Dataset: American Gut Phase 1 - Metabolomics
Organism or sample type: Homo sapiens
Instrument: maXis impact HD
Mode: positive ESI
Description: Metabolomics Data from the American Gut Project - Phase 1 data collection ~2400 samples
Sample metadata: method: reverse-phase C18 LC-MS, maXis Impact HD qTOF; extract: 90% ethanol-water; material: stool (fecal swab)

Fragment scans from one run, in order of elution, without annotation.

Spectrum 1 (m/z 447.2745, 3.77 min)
Ion m/z               relative abundance
445.246               751
445.204               1869
239.150               713
222.144               1176
221.133               867
219.116               1522
199.123               1503
177.112               6377
175.095               1002
155.099               3623
146.095               2369
133.086               7266
124.079               4258
117.089               848
102.067               3718
89.059                10000
87.043                809
80.054                3777

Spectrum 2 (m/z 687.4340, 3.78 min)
Ion m/z               relative abundance
687.429               10000
681.376               1401
681.138               1267
679.411               2048
678.927               7603
609.393               1078
582.335               1132
554.178               1132
464.255               1051
402.698               1078
295.678               1132
239.145               1240
177.110               3962
175.095               1294
133.084               6064
89.061                5474
87.042                1428
80.054                1375

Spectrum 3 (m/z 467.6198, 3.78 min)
Ion m/z               relative abundance
393.211               1292
276.159               1241
243.149               1309
221.137               3708
221.117               2030
199.122               1744
188.103               3657
177.109               8491
166.089               4766
155.100               3237
144.079               2751
134.091               1477
133.085               5723
124.080               3757
117.090               1343
102.069               3389
89.060                10000
80.053                2047

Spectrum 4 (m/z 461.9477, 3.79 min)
Ion m/z               relative abundance
459.561               585
221.138               1490
210.122               971
199.126               2450
188.103               1203
188.084               574
178.111               850
177.111               5693
166.091               1458
155.100               4006
146.095               1887
144.073               817
133.085               10000
124.080               2384
102.067               3157
89.058                8154
87.043                1434
80.054                1964

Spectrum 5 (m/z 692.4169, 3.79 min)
Ion m/z               relative abundance
690.414               5547
689.920               2815
689.381               1014
681.905               1387
681.404               1305
536.348               1284
441.272               1242
394.210               911
276.155               1160
265.160               2546
243.147               1366
221.145               1428
186.112               931
177.111               4224
161.115               994
155.099               1925
133.085               10000
89.058                3582

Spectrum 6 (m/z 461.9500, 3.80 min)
Ion m/z               relative abundance
221.138               1722
210.121               865
199.125               1908
188.104               715
178.116               539
177.111               5229
155.098               2659
146.093               2014
144.078               963
134.088               627
133.085               10000
131.074               715
124.080               3542
117.092               654
90.063                601
89.059                8481
87.045                1140
80.055                1555

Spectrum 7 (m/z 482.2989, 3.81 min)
Ion m/z               relative abundance
347.136               1135
265.164               1791
243.160               1011
221.135               1348
210.115               3015
188.102               3298
187.102               958
177.113               3652
166.087               1702
164.103               922
155.100               1365
146.094               3760
144.078               2092
133.085               8403
124.081               1791
90.062                1259
89.059                10000
80.054                2039

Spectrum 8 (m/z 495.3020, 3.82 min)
Ion m/z               relative abundance
492.267               1569
491.276               1516
295.164               1329
265.157               1809
254.145               1489
235.798               2421
232.129               1888
221.135               4653
221.120               3457
210.117               4175
199.121               2155
188.103               5371
177.112               4919
166.088               2581
155.099               2446
133.086               9121
89.059                10000
87.042                1223

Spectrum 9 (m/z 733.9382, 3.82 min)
Ion m/z               relative abundance
733.941               10000
731.962               6519
731.461               9399
726.432               1985
725.925               2209
725.885               2659
725.427               2659
711.638               1648
584.346               1385
567.287               1648
541.267               1349
380.107               1798
331.203               1798
175.094               1498
134.085               1573
133.085               8691
89.058                1798
87.042                1536

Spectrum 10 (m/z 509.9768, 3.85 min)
Ion m/z               relative abundance
287.166               1194
265.148               1252
243.152               2739
232.131               2113
210.116               2349
188.101               2251
177.112               7710
168.108               1272
166.089               2876
155.098               2407
146.093               2388
144.079               2642
133.085               10000
131.068               1664
124.081               1506
117.089               1409
89.058                9473
80.055                2759

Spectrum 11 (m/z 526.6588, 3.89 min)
Ion m/z               relative abundance
520.631               1062
519.011               1062
265.165               1332
243.148               1583
221.137               1409
199.124               1719
188.103               2317
177.112               6968
166.089               3301
155.098               1351
148.079               869
146.090               1274
144.073               1680
133.084               8940
124.078               1023
89.060                10000
87.041                908
80.055                2413

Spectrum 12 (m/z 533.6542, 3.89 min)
Ion m/z               relative abundance
363.160               1091
309.193               1893
256.162               1111
221.136               1543
190.123               1214
188.100               1666
177.111               3621
166.093               2037
155.096               2654
146.093               2017
144.079               2715
133.085               10000
131.071               988
124.079               1543
113.058               1132
102.069               2634
89.060                9487
80.054                1173

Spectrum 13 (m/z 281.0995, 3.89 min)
Ion m/z               relative abundance
281.099               10000
265.104               542
264.110               949
257.901               746
253.040               1017
221.077               712
217.166               746
213.128               814
195.065               1492
191.064               678
181.157               881
180.899               644
162.136               678

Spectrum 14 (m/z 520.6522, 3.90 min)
Ion m/z               relative abundance
518.652               814
270.842               765
258.162               973
226.126               750
221.134               2822
199.128               686
188.094               686
178.119               814
177.111               6489
164.103               2329
155.101               3716
147.098               814
134.086               781
133.085               10000
124.089               845
102.068               1100
89.058                5596
87.042                750

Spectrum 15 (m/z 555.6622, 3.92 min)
Ion m/z               relative abundance
548.324               1658
523.309               2238
316.848               1520
254.144               3066
243.154               2404
239.156               1630
232.126               1685
221.139               5278
215.130               8120
199.127               1547
197.114               1962
188.103               4143
177.112               7651
166.091               6851
155.099               2430
144.074               1464
133.087               7461
89.058                10000

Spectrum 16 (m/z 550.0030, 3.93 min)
Ion m/z               relative abundance
221.140               2974
210.115               1627
199.127               2876
190.116               814
188.107               1262
177.113               6172
166.092               1108
155.099               4263
146.092               1472
144.075               1753
134.086               1066
133.085               10000
124.080               4390
102.068               2034
90.063                842
89.059                8936
87.046                1556
80.055                1936

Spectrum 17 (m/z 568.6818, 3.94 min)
Ion m/z               relative abundance
565.332               1473
563.324               2052
563.002               2109
283.176               2485
243.119               1589
221.129               3064
210.110               2832
199.121               1648
188.102               1965
177.111               5635
155.098               2283
146.093               1908
135.093               1532
133.085               10000
117.090               1936
90.061                1532
89.060                8843
87.044                2369

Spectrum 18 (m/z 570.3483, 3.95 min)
Ion m/z               relative abundance
563.684               1698
311.224               1512
300.192               2284
280.153               1666
265.169               2377
254.155               1512
232.132               1759
221.139               3057
215.130               1882
210.115               2037
177.113               5986
175.093               2222
166.089               1759
144.079               4043
133.084               8735
131.071               1636
124.074               2161
89.059                10000

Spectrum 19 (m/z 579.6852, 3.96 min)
Ion m/z               relative abundance
577.287               1801
375.895               620
320.172               590
315.193               605
291.823               575
276.153               908
265.163               1241
254.145               908
243.149               1483
221.140               5293
190.122               908
188.103               666
177.112               3918
161.131               666
133.085               10000
102.066               1921
89.059                6099
80.054                620

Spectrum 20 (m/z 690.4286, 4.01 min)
Ion m/z               relative abundance
690.421               3799
687.252               883
673.388               907
655.399               1593
644.325               1030
552.525               1127
531.255               883
511.082               858
303.179               1593
272.130               858
259.153               2549
241.140               907
216.129               3357
215.126               10000
177.108               1177
133.083               1960
102.063               907
89.059                956

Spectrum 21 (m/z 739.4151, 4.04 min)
Ion m/z               relative abundance
739.413               10000
737.386               548
735.442               768
725.933               640
717.279               548
553.634               585
511.623               786
359.170               676
302.197               658
295.073               567
291.155               530
276.140               750
258.994               530
216.127               585
210.117               658
180.100               1316
149.135               585
133.090               823

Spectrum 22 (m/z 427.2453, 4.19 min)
Ion m/z               relative abundance
427.250               10000
425.249               387
425.177               2737
415.240               369
405.025               341
397.027               452
374.294               295
371.163               295
368.655               295
365.082               286
355.267               341
305.154               267
197.128               323
190.130               323
163.107               295
123.077               295
115.069               286
83.047                276

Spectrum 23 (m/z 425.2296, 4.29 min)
Ion m/z               relative abundance
425.230               10000
423.199               512
423.155               656
405.239               615
405.081               697
365.162               615
334.166               574
287.905               615
277.087               553
214.152               717
191.104               533
185.024               471
175.109               471
147.115               779
143.107               779
142.036               779
133.087               1127
121.062               656

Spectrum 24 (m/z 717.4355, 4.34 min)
Ion m/z               relative abundance
684.692               951
655.067               1009
621.023               1038
592.183               1009
535.255               1296
465.038               951
401.251               1440
360.218               1931
359.219               10000
359.109               1038
341.210               1355
327.160               1038
313.221               3228
295.202               2046
262.887               922
207.121               894
193.109               922
177.109               951

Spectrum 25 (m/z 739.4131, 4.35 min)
Ion m/z               relative abundance
737.387               793
737.182               1020
599.240               1105
583.279               793
434.222               878
420.679               1218
382.211               3032
381.204               10000
379.200               878
319.224               737
313.224               737
312.252               793
271.139               878
205.094               991
191.127               850
178.970               935
145.103               1445
89.062                1643

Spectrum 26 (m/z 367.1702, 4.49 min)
Ion m/z               relative abundance
367.171               10000
365.195               1660
365.163               2023
364.233               592
361.904               706
352.216               573
343.107               649
316.662               611
308.135               706
307.151               2061
247.127               782
196.987               573
152.054               706
132.011               916
121.090               611
108.083               649
96.090                668
89.062                935

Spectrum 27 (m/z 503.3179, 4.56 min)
Ion m/z               relative abundance
503.320               10000
501.389               1191
500.284               1121
484.365               654
441.219               1215
323.201               654
287.040               818
243.208               701
238.870               818
233.131               795
225.153               864
221.142               677
202.142               864
133.084               1495
131.088               795
115.055               748
111.039               748
109.065               701

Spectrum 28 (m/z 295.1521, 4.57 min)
Ion m/z               relative abundance
295.153               10000
293.155               622
293.074               714
277.202               576
251.159               806
236.068               530
235.132               1890
219.173               645
178.157               461
163.146               692
137.092               392
133.101               530
129.975               599
95.019                1267
80.946                645

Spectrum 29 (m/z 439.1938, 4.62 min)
Ion m/z               relative abundance
439.193               10000
431.127               401
418.801               387
416.149               526
380.167               650
379.171               1494
328.840               512
320.155               512
319.145               1687
297.250               401
214.167               415
177.127               387
160.033               374
154.125               567
148.932               387
135.114               470
113.098               374
85.063                415

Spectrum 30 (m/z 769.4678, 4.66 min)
Ion m/z               relative abundance
407.222               2112
386.242               2593
385.238               9951
383.220               1229
368.234               2131
367.227               10000
349.215               2546
331.206               1188
321.222               2377
233.151               496
199.111               462
173.094               1018
171.081               1365
161.093               774
147.118               502
147.080               1494
133.101               489
121.064               659

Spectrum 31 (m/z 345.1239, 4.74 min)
Ion m/z               relative abundance
325.057               1007
244.079               1353
243.086               7109
241.233               1453
240.231               2776
235.081               1295
234.079               1683
229.071               2216
220.072               1108
215.055               3064
206.049               1122
201.038               2517
187.024               10000
178.018               2605
165.022               935
164.023               1251
160.004               906
150.022               1151

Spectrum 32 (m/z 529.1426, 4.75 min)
Ion m/z               relative abundance
527.278               892
527.253               826
422.184               793
398.219               744
353.115               1025
343.072               744
329.157               942
326.060               2463
325.059               10000
309.169               892
308.055               777
307.047               4380
269.030               1256
233.013               892
225.043               1637
207.029               2446
177.052               1736
162.995               909

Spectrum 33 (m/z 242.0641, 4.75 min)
Ion m/z               relative abundance
238.073               687
232.051               1063
228.054               834
224.051               821
223.182               552
223.043               10000
214.040               3203
209.026               4885
204.784               511
204.019               4321
197.014               552
195.013               9355
186.008               4858
182.024               552
177.001               1965
149.024               2261
130.012               767
112.002               525

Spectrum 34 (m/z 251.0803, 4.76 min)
Ion m/z               relative abundance
238.961               1448
232.035               1059
231.027               1086
223.042               1234
223.007               872
222.023               4155
217.013               630
208.010               1193
204.019               1542
202.998               1367
195.014               1849
193.992               2546
178.060               791
177.052               2749
150.025               2520
149.022               10000
148.998               617
100.900               657

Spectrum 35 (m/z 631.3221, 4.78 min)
Ion m/z               relative abundance
435.694               766
435.191               1069
410.236               799
409.234               3667
333.656               322
251.074               448
246.080               1003
245.079               10000

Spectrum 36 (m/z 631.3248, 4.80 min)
Ion m/z               relative abundance
435.694               399
435.195               652
410.240               575
409.236               3958
246.080               1198
245.078               10000

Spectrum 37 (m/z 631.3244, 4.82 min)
Ion m/z               relative abundance
435.695               416
435.190               337
410.243               643
409.235               3398
333.150               307
246.084               1227
245.078               10000
204.019               346

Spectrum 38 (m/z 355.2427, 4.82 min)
Ion m/z               relative abundance
355.245               10000
353.119               541
331.004               617
285.077               370
252.074               541
251.074               3530
251.039               389
242.082               436
225.043               531
223.046               2115
214.041               370
204.018               740
195.011               1632
186.007               778
167.996               1015
159.115               607
158.011               360
149.027               512

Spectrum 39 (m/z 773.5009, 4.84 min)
Ion m/z               relative abundance
389.263               392
388.257               2515
387.255               10000
387.189               439
370.244               924
369.241               4431
352.235               486
351.227               1378
324.236               760
323.238               2004
309.941               337
255.173               376
235.173               376
227.147               360
215.129               368
147.081               501
109.103               352
97.065                470

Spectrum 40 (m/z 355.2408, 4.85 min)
Ion m/z               relative abundance
355.245               7861
353.227               1186
307.151               814
269.028               1070
260.081               2000
251.075               10000
251.022               814
245.170               953
242.291               884
242.071               1140
237.043               790
223.042               3162
204.018               2000
195.013               5068
191.011               1000
186.007               2441
147.118               930
116.889               790

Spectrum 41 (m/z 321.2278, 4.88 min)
Ion m/z               relative abundance
311.674               323
291.106               384
277.109               323
275.160               357
172.137               1055
171.139               10000
162.059               366
136.077               366

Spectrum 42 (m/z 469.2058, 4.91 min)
Ion m/z               relative abundance
469.207               3308
467.221               727
409.185               373
407.203               321
246.082               1548
245.078               10000
147.117               1606

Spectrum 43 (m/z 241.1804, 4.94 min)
Ion m/z               relative abundance
241.179               10000
232.046               797
224.949               820
223.040               1569
209.024               703
202.220               890
199.174               1311
195.008               1100
191.176               797
183.143               797
181.158               3535
177.058               1030
165.128               726
141.127               1991
123.114               1077
95.086                703
93.070                750
81.072                1194

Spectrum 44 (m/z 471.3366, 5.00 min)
Ion m/z               relative abundance
469.202               399
454.308               385
453.306               2256
172.142               994
171.137               10000
133.083               355

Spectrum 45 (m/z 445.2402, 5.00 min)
Ion m/z               relative abundance
445.243               10000
429.305               1707
424.133               354
387.252               455
387.193               341
384.931               392
357.362               455
319.138               468
287.835               480
263.164               784
221.153               379
187.151               354
187.026               329
159.115               405
149.021               506
147.117               695
133.103               405
87.997                443

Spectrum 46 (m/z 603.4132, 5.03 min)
Ion m/z               relative abundance
603.415               2964
586.389               848
585.382               1631
221.140               302
172.141               898
171.138               10000
133.086               692

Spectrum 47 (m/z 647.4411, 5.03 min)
Ion m/z               relative abundance
647.441               2812
630.418               546
629.408               1384
303.215               379
172.141               1444
171.137               10000
133.085               1223
89.058                508

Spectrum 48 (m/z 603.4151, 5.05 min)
Ion m/z               relative abundance
603.415               1620
586.385               742
585.381               1205
172.141               856
171.137               10000
133.085               788
89.060                485

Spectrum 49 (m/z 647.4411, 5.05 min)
Ion m/z               relative abundance
647.441               2131
630.412               396
629.409               1249
177.110               576
172.141               923
171.138               10000
133.085               855
89.060                475

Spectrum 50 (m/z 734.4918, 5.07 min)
Ion m/z               relative abundance
734.491               6025
731.436               380
718.459               309
717.479               592
653.704               386
504.192               669
344.135               470
343.222               373
343.130               470
172.142               682
171.137               10000
131.070               496
89.059                444

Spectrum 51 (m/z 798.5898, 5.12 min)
Ion m/z               relative abundance
798.582               365
414.268               904
413.265               10000
409.316               471
408.309               3845
393.291               352
392.288               2063
391.284               7534
374.278               1116
373.272               5562
356.268               645
355.264               3633
337.252               1129
319.239               327
310.262               764
309.259               2759
215.179               335
199.132               323

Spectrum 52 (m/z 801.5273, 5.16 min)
Ion m/z               relative abundance
801.527               407
799.514               692
414.265               407
413.264               2812
412.253               2566
411.250               10000

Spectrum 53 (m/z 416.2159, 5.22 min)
Ion m/z               relative abundance
416.215               821
281.136               393
161.130               393
135.081               1600
133.065               363
120.087               1471
119.085               10000
107.084               516

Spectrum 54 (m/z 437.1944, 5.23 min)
Ion m/z               relative abundance
437.194               10000
430.137               1158
427.099               1000
412.117               1605
407.137               842
394.428               816
338.876               921
297.238               1210
289.146               1000
276.123               816
265.184               869
229.141               842
203.139               1158
185.009               816
174.140               816
98.989                1027
96.087                1027
79.051                737

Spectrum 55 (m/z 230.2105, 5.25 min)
Ion m/z               relative abundance
230.209               10000
212.201               1931
202.219               6294
202.195               926
185.204               635
161.131               741
145.102               793
121.099               662
119.083               503
108.045               1270
85.102                609

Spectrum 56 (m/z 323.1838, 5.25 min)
Ion m/z               relative abundance
323.181               10000
321.244               639
320.095               590
304.262               786
275.199               811
269.030               614
263.160               688
261.149               786
223.174               737
204.141               1204
181.159               639
167.134               663
149.027               934
136.074               1081
123.119               1597
123.103               590
85.102                1155
82.074                614

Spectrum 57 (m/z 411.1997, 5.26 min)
Ion m/z               relative abundance
411.199               10000
409.220               1975
409.178               270
408.864               137
352.182               169
351.176               1583
349.200               315
291.152               198
289.178               132
258.992               140
232.136               108
189.159               106
167.146               132
150.133               246
149.132               650
119.086               624
107.084               312
85.068                164

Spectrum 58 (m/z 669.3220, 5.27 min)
Ion m/z               relative abundance
669.316               2440
653.088               765
628.991               670
572.357               670
571.349               1650
359.153               1483
358.149               2751
357.144               10000
340.292               885
328.245               885
283.162               694
273.045               837
253.110               742
243.163               670
225.159               694
186.158               718
186.047               742
119.082               646

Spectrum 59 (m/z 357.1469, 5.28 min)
Ion m/z               relative abundance
357.145               10000
355.116               994
342.886               753
339.115               934
331.192               844
315.173               663
314.184               1536
261.192               994
245.200               663
234.131               844
200.140               693
193.834               723
193.102               964
185.027               753
157.096               753
137.099               813
121.101               783
81.036                844

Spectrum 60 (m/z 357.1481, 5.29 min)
Ion m/z               relative abundance
357.146               10000
340.198               787
335.395               735
332.186               866
314.180               1837
297.148               630
279.201               787
223.168               761
215.177               709
185.023               682
182.113               787
178.172               682
163.070               866
157.032               551
121.154               945
95.086                787
93.073                840
91.052                656
